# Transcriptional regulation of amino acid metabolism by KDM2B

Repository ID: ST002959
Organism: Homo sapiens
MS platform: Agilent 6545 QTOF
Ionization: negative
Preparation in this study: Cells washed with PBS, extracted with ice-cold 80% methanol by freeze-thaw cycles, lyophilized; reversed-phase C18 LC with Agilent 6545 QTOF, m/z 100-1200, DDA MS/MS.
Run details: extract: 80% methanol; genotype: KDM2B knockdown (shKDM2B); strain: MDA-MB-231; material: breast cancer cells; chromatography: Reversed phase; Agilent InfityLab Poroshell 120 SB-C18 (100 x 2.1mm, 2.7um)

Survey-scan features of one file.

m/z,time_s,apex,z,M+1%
257.212,946,9.9e4,-,-
321.211,947,9.2e4,-,-
311.223,947,5.6e4,-,-
815.032,947,3.6e4,-,-
206.050,948,1.1e5,-,-
451.038,948,4.5e4,-,-
160.975,948,4.2e4,-,-
633.037,948,3.6e4,-,-
459.065,948,1.9e5,1,20
451.002,948,3.7e4,-,-
229.181,949,2.8e5,1,16
222.025,951,4.6e4,-,-
495.028,951,4.0e4,-,-
470.088,952,1.8e5,1,25
604.330,952,4.7e4,1,35
348.184,952,4.1e4,-,-
291.160,952,2.8e5,1,19
235.170,952,2.8e5,1,12
349.180,952,4.0e4,1,38
343.213,953,4.4e4,-,-
325.148,953,4.3e4,-,-
103.023,954,8.2e4,-,-
419.033,954,5.8e4,-,-
221.946,954,3.8e4,-,-
577.031,954,3.7e4,-,-
413.025,955,3.6e4,-,-
241.181,956,1.1e5,-,-
129.054,957,7.0e4,-,-
349.056,958,7.6e4,-,-
315.254,959,2.7e5,1,20
329.234,959,6.5e4,-,-
273.127,959,5.4e4,-,-
160.975,959,4.2e4,-,-
327.217,960,5.5e4,-,-
291.160,962,2.9e5,1,19
545.125,962,3.6e4,-,-
313.239,965,9.3e4,1,20
221.947,966,4.0e4,-,-
311.223,967,6.4e4,1,20
363.072,967,3.8e4,-,-
